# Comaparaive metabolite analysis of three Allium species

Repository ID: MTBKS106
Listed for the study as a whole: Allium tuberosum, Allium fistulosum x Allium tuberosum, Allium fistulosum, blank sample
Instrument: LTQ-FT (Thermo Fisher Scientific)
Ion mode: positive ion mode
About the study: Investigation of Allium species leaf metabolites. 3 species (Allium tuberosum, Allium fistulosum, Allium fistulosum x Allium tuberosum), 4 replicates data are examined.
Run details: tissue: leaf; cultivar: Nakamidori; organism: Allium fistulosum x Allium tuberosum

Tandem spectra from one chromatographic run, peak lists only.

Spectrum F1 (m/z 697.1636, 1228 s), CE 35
strong (>30%): 287.112 449.179
medium (5-30%): 535.054

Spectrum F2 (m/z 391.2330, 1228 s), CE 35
strong (>30%): 229.175
medium (5-30%): 149.119 166.995 211.052 278.990
weak (<5%): 373.240

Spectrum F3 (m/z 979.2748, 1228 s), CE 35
strong (>30%): 353.051 355.956 507.086 588.959 623.224 641.913 662.519 763.888 791.908 817.122 820.339 879.161 903.406 904.237 908.849 912.576 941.371 961.378

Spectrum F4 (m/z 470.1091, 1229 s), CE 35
strong (>30%): 348.076
medium (5-30%): 219.115 340.930 380.075

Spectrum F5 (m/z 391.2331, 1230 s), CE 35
strong (>30%): 229.064
medium (5-30%): 149.126 211.197 279.011 372.874
weak (<5%): 167.010

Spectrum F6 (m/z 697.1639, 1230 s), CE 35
strong (>30%): 287.076 449.059
medium (5-30%): 534.948
weak (<5%): 431.130

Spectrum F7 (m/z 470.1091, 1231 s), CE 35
strong (>30%): 348.132
medium (5-30%): 219.055 380.089
weak (<5%): 340.983

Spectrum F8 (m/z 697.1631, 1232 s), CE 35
strong (>30%): 287.122 449.118
medium (5-30%): 534.943

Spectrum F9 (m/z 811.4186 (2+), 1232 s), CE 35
strong (>30%): 680.104 736.601
medium (5-30%): 666.066 681.059 722.618 737.601 787.905 788.556 793.289 801.725 1065.510 1066.568 1164.564 1165.510 1221.552 1222.522
weak (<5%): 794.029

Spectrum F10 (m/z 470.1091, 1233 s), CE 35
strong (>30%): 348.161 380.015
medium (5-30%): 219.086
weak (<5%): 341.017

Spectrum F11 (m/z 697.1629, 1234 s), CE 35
strong (>30%): 287.109 449.095
medium (5-30%): 534.962
weak (<5%): 329.111

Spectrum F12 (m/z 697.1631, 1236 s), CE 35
strong (>30%): 287.174 449.075
medium (5-30%): 534.959
weak (<5%): 329.226

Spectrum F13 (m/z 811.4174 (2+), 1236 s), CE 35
strong (>30%): 736.619
medium (5-30%): 666.106 679.855 680.647 722.627 737.596 788.076 793.120 801.722 1065.491 1164.556 1165.570 1166.601 1221.599
weak (<5%): 788.967 794.100

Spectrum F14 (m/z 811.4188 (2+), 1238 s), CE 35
strong (>30%): 736.593
medium (5-30%): 665.878 666.589 679.793 680.566 722.624 727.750 737.491 788.139 788.951 793.131 801.780 1065.457 1164.575 1165.589 1221.550
weak (<5%): 794.125 1066.581

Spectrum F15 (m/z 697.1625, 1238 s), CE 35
strong (>30%): 287.104 449.094
medium (5-30%): 535.004
weak (<5%): 329.121

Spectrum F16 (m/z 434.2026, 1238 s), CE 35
strong (>30%): 254.884 258.920 285.044 294.968
medium (5-30%): 133.028 150.123 163.028 171.121 189.065 201.118 207.117 219.076 222.990 240.826 258.012 276.902 294.208 302.142

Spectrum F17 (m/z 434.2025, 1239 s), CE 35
strong (>30%): 254.859 258.923 284.942 294.846
medium (5-30%): 133.006 150.185 171.192 189.199 201.167 206.967 219.060 231.168 240.928 258.256 276.997 284.332 302.122 416.707

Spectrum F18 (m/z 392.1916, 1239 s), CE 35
strong (>30%): 213.084
medium (5-30%): 195.105

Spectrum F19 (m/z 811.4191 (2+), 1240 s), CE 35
strong (>30%): 680.066 736.312 737.072
medium (5-30%): 665.777 666.524 680.973 722.661 788.111 789.048 793.613 802.087 994.384 1065.468 1066.533 1164.536 1165.586 1221.528 1222.596

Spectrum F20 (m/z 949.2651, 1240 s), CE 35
strong (>30%): 287.261 488.230 531.062 532.007 533.180 611.132 786.521 898.310
medium (5-30%): 339.170 449.138 565.499 593.135 606.285 684.241 787.180 813.823 895.078 905.088

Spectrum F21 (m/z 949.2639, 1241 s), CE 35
strong (>30%): 287.177 307.095 449.207 531.178 532.153 533.017 611.298 625.021 786.694 867.775 904.028
medium (5-30%): 326.366 329.322 339.096 445.131 768.411 787.483 856.281

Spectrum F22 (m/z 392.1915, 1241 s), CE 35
strong (>30%): 213.040
medium (5-30%): 195.102

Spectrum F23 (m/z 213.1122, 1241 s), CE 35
strong (>30%): 195.055

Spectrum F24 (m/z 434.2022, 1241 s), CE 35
strong (>30%): 254.861 258.987 284.894 294.900
medium (5-30%): 133.020 145.186 150.146 162.980 171.138 189.058 201.120 207.121 219.097 231.137 240.924 301.993 416.698
weak (<5%): 277.073

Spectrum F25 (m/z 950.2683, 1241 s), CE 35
strong (>30%): 302.775 328.945 612.022 741.308 787.082 788.066 843.385 899.030 928.539 934.887
medium (5-30%): 395.651 449.113 473.306 653.080 768.651 895.626 913.681 933.554

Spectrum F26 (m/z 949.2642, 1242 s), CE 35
strong (>30%): 287.144 449.029 611.081 786.754 787.407
medium (5-30%): 328.861 338.985 350.343 431.234 531.323 532.139 625.129 828.866 845.839 874.466 915.426 930.434 931.553

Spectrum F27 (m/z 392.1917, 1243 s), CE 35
strong (>30%): 213.069
medium (5-30%): 195.107

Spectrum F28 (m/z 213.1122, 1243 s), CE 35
strong (>30%): 195.125

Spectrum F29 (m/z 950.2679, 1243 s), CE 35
strong (>30%): 449.129 787.841 841.959
medium (5-30%): 489.020 490.055 512.533 528.351 534.209 552.981 591.381 625.633 683.001 717.299 726.210 770.414 788.562 875.697 932.288

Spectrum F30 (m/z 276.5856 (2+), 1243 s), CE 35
strong (>30%): 216.994 234.935 258.205 261.131
medium (5-30%): 175.026 175.964 198.988 204.348 210.998 212.005 218.027 230.123 232.710 234.242 248.164 249.240 259.078 267.198

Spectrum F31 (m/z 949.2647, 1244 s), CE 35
strong (>30%): 287.124 339.094 449.125 611.116 786.785
medium (5-30%): 329.160 431.057 473.167 532.295 624.515 631.562 769.345 829.091 845.216 883.567 901.904 904.985 931.276

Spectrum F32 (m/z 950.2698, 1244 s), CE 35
strong (>30%): 502.089 787.334 788.220
medium (5-30%): 321.255 321.971 436.102 534.451 611.927 615.157 616.694 626.242 696.175 708.856 729.405 739.007 822.700 928.749 929.567

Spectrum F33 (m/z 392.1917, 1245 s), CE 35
strong (>30%): 213.074
medium (5-30%): 195.110

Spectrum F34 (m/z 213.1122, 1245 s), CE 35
strong (>30%): 195.056

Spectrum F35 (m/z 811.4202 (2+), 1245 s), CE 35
strong (>30%): 680.097 736.576
medium (5-30%): 666.043 680.886 722.596 737.511 788.118 793.662 801.689 1065.493 1164.548 1165.541 1221.587
weak (<5%): 1222.698

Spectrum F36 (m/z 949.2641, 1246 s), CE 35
strong (>30%): 287.138 339.088 786.928 787.605 931.235
medium (5-30%): 378.656 449.112 560.274 610.634 611.449 624.521 708.130 730.842 812.391 851.779 882.665 888.991 917.475

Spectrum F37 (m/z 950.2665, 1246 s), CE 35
strong (>30%): 339.311 412.922 436.274 611.131 625.691 650.408 697.668 754.935 837.618 850.508 885.479 887.398 931.653 934.929
medium (5-30%): 430.745 450.250 577.815 859.918

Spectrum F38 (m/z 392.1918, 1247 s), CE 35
strong (>30%): 213.173
medium (5-30%): 195.154

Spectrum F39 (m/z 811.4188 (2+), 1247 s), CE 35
strong (>30%): 680.126 736.600
medium (5-30%): 665.751 666.437 681.044 722.690 727.597 737.538 788.121 789.002 793.575 802.047 1065.543 1164.503 1165.510 1222.561
weak (<5%): 1066.464 1221.483

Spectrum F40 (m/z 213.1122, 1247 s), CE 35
strong (>30%): 195.078

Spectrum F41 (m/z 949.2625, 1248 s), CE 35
strong (>30%): 287.109 321.154 339.203 449.163 599.486 611.044 786.514 930.505
medium (5-30%): 460.794 503.085 605.625 626.302 641.135 817.478 891.961 897.995 931.216 931.838

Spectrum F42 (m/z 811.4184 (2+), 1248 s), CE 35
strong (>30%): 680.055 736.313 737.025 788.175
medium (5-30%): 666.120 681.064 722.699 727.985 789.058 793.307 794.149 801.810 1065.447 1066.552 1164.578 1165.525 1221.585 1222.570

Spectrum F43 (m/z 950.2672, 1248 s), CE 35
strong (>30%): 526.973 560.489 625.992 787.979 891.653 930.983 932.264
medium (5-30%): 413.403 449.933 485.439 521.303 640.559 825.253 826.550 886.243 909.737 926.040 928.854

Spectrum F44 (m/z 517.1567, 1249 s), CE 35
strong (>30%): 295.155 307.355 453.014 470.366 471.031 498.354 499.120 501.196 502.113
medium (5-30%): 308.251 323.092 334.832 355.237 371.075 388.004 411.148 419.486 473.209

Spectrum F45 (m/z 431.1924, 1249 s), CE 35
strong (>30%): 182.874 235.178 269.202 271.186 343.033 379.866 385.037 399.345 413.356
medium (5-30%): 267.175 327.118 354.263 356.040 362.971 371.178 387.242 390.086 421.810

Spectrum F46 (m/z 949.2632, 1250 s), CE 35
strong (>30%): 339.091 478.420 611.179 768.696 787.208 827.744 849.660
medium (5-30%): 287.116 321.050 428.366 501.107 505.217 624.808 765.187 845.697 895.211 918.718 931.218

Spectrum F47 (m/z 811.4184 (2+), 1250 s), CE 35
strong (>30%): 680.101 736.408 737.067
medium (5-30%): 665.780 666.397 680.996 722.632 788.123 789.106 793.099 793.917 801.740 1065.543 1066.509 1164.521 1165.551 1221.544 1222.587

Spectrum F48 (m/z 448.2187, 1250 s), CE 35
strong (>30%): 272.861 309.038
medium (5-30%): 128.997 147.042 194.910 233.118 254.807 268.916 272.125 285.170 302.257 429.268 431.269
weak (<5%): 164.936 431.987

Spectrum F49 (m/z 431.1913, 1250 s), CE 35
strong (>30%): 329.293 341.423 342.933 359.150 365.245 371.090 387.188 394.976 413.250
medium (5-30%): 269.118 309.002 310.944 355.732 361.870 364.180 366.981 415.022 416.030

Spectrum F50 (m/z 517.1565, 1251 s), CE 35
strong (>30%): 295.011 387.994 452.975 471.000 472.873 476.122 498.680 499.400 501.099 502.169
medium (5-30%): 217.226 269.128 322.731 353.030 435.036 443.896 445.098 485.346

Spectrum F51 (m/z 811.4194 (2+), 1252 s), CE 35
strong (>30%): 680.137 736.394 737.035
medium (5-30%): 666.082 681.137 722.737 787.883 788.569 793.295 801.772 994.478 1065.492 1066.516 1164.537 1165.556 1166.601 1221.624 1222.645

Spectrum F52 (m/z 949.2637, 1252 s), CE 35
strong (>30%): 287.128 339.307 415.331 447.319 497.166 606.444 610.257 624.416 646.270 677.287 702.979 760.959 768.920 786.632 787.414 846.856 868.216 930.270

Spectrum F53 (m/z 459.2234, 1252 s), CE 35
strong (>30%): 193.145 211.119 231.037
medium (5-30%): 175.106 249.065 441.224
weak (<5%): 155.103 213.006 423.032

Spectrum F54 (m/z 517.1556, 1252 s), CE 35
strong (>30%): 452.965 471.012 498.387 499.203 501.002 502.083
medium (5-30%): 353.163 387.930 408.768 415.384 420.267 442.501 450.857 472.127 473.223 475.837 481.199 485.193

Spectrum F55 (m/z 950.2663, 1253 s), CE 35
strong (>30%): 464.201 642.857 691.332 753.138 782.085 786.006 787.276 788.109 863.962 905.433 914.354 932.470
medium (5-30%): 312.271 666.710 698.325 811.534 822.481 874.800

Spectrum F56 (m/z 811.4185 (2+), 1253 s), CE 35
strong (>30%): 679.827 680.579 736.392 737.069
medium (5-30%): 666.097 722.673 727.399 737.946 788.116 789.030 793.107 794.023 801.776 1065.501 1164.602 1165.574 1221.537 1222.570

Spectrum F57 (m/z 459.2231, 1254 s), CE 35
strong (>30%): 193.125 211.080 230.964
medium (5-30%): 175.140 440.855 441.480
weak (<5%): 145.072 248.832 288.126 306.205 413.228 423.270

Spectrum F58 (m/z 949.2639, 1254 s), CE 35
strong (>30%): 562.753 624.299 750.476 786.397 787.186 802.291 853.029
medium (5-30%): 419.480 459.091 580.048 768.515 785.489 810.285 898.127 905.197 912.800 917.324 930.246

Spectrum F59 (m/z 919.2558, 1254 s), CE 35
strong (>30%): 445.143 518.848 547.529 611.250 651.139 700.463 713.312 756.975 801.881 810.369 831.743 854.503 860.361 861.043 875.558 900.427 901.368
medium (5-30%): 361.123

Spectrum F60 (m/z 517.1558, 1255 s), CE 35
strong (>30%): 420.173 471.158 473.176 498.315 499.132 501.079 502.120
medium (5-30%): 207.119 262.945 351.177 353.061 431.041 436.063 452.957 470.542 476.244 481.038 503.112

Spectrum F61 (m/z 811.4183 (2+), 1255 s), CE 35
strong (>30%): 680.088 736.341 737.069 1164.540
medium (5-30%): 665.880 666.603 681.016 722.430 723.048 727.698 787.743 788.354 793.156 802.013 1065.533 1165.583 1221.491 1222.610

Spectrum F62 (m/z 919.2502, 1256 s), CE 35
strong (>30%): 449.131 486.939 520.929 544.099 567.676 595.361 667.444 711.571 712.273 716.497 727.484 781.889 787.717 789.038 800.841 860.516 900.243
medium (5-30%): 446.202

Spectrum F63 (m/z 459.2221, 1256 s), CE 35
strong (>30%): 193.221 211.175
medium (5-30%): 155.194 175.193 230.956 288.260 306.257 405.383 412.695 423.164 441.119
weak (<5%): 213.014 248.958 297.105 369.152 413.338 415.229

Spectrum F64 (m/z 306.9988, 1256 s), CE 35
strong (>30%): 265.892
medium (5-30%): 130.090 244.040 246.797 260.802 279.076 280.021 288.150 289.153
weak (<5%): 226.008 248.997 269.802

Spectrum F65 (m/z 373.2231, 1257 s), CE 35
strong (>30%): 175.217 193.131 211.153 355.136 357.011
medium (5-30%): 133.138 164.108 309.256 313.346 327.114 356.099
weak (<5%): 271.226 282.269 332.262

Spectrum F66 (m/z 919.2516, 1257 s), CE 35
strong (>30%): 579.302 595.059 635.393 739.572 741.928 756.948 814.342 860.262
medium (5-30%): 498.134 511.161 533.108 566.886 576.785 810.360 819.209 854.453 900.290 901.211

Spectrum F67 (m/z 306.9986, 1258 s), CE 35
strong (>30%): 265.864
medium (5-30%): 130.065 246.897 283.741 289.280 298.372
weak (<5%): 244.134 260.756 278.748 280.151

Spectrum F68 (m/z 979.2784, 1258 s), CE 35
strong (>30%): 371.166 478.424 550.951 593.238 729.652 788.327 816.887 817.655 848.967 866.964 888.696 897.592 907.912 942.881 946.429 960.401 961.085 961.731

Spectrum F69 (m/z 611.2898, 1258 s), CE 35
strong (>30%): 397.298 398.290 448.197 449.216 578.267
medium (5-30%): 195.109 236.115 365.417 366.222 368.189 369.166 399.341 436.168 437.127 450.237 579.244
weak (<5%): 196.023 593.372

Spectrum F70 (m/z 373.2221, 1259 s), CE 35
strong (>30%): 175.185 193.142 211.098 355.006 357.051
medium (5-30%): 119.071 133.128 283.303 299.194 326.915 328.223 341.136 356.060 357.878
weak (<5%): 313.119 330.061 343.310

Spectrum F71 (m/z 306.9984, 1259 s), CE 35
strong (>30%): 261.051 262.964 266.031 289.030
medium (5-30%): 130.169 175.183 244.008 247.011 261.822 264.141 276.320 277.178 279.170 281.057 288.250 291.128 292.165 297.250

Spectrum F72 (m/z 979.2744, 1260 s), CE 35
strong (>30%): 568.382 602.997 654.285 737.502 799.141 816.506 830.473 864.984 887.838 889.710 897.729
medium (5-30%): 354.274 755.767 854.007 872.691 943.427 947.337 960.788

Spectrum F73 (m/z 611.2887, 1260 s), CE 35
strong (>30%): 397.322 398.272 448.180 449.181
medium (5-30%): 195.114 196.171 236.200 365.226 366.298 368.251 369.228 399.258 436.184 437.115 450.171 578.284 579.251
weak (<5%): 237.257

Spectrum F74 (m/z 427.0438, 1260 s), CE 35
strong (>30%): 410.942
medium (5-30%): 265.203 278.046 293.046 295.006 355.251 380.066 382.943 396.223 404.266 409.136
weak (<5%): 247.110 261.277 307.005 366.406 380.967 385.345 408.077
